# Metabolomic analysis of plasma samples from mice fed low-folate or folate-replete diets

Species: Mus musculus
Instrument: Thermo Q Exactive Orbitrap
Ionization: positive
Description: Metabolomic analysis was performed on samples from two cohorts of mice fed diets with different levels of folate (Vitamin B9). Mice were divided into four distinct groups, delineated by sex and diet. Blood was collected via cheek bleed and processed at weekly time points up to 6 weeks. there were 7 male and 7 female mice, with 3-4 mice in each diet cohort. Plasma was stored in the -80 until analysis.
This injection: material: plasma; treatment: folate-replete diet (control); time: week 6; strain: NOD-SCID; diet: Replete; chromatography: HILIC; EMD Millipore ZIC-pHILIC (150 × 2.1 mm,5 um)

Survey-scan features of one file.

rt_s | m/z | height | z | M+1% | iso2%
120 | 240.113 | 9.3e5 | - | - | -
122 | 216.196 | 6.8e5 | - | - | -
122 | 138.010 | 6.0e5 | - | - | -
123 | 190.050 | 1.1e6 | - | - | -
123 | 512.335 | 1.1e6 | - | - | -
123 | 239.996 | 9.9e5 | - | - | -
124 | 238.058 | 8.7e5 | - | - | -
124 | 154.078 | 8.2e5 | - | - | -
124 | 227.078 | 5.0e5 | - | - | -
125 | 193.143 | 1.0e6 | - | - | -
125 | 267.116 | 7.9e5 | - | - | -
125 | 143.085 | 7.6e5 | - | - | -
125 | 130.077 | 5.1e5 | - | - | -
126 | 167.007 | 1.1e6 | - | - | -
126 | 533.325 | 1.1e6 | - | - | -
126 | 343.295 | 1.0e6 | - | - | -
126 | 208.169 | 8.7e5 | - | - | -
126 | 268.073 | 5.7e5 | - | - | -
126 | 164.034 | 5.1e5 | - | - | -
126 | 125.052 | 4.6e5 | - | - | -
126 | 166.013 | 3.3e5 | - | - | -
127 | 211.144 | 8.3e5 | - | - | -
127 | 226.068 | 8.2e5 | - | - | -
127 | 107.070 | 3.6e5 | - | - | -
129 | 87.175 | 4.1e5 | - | - | -
129 | 87.062 | 3.8e5 | - | - | -
129 | 815.632 | 3.4e5 | - | - | -
130 | 480.277 | 1.0e6 | - | - | -
130 | 516.299 | 8.9e5 | - | - | -
130 | 214.144 | 8.4e5 | - | - | -
130 | 181.097 | 5.4e5 | - | - | -
130 | 229.100 | 4.6e5 | - | - | -
131 | 432.123 | 9.0e5 | - | - | -
131 | 192.159 | 7.8e5 | - | - | -
131 | 184.170 | 7.7e5 | - | - | -
131 | 197.128 | 6.9e5 | - | - | -
131 | 106.086 | 6.5e5 | - | - | -
131 | 168.065 | 6.0e5 | - | - | -
131 | 270.089 | 5.6e5 | - | - | -
131 | 911.477 | 5.1e5 | - | - | -
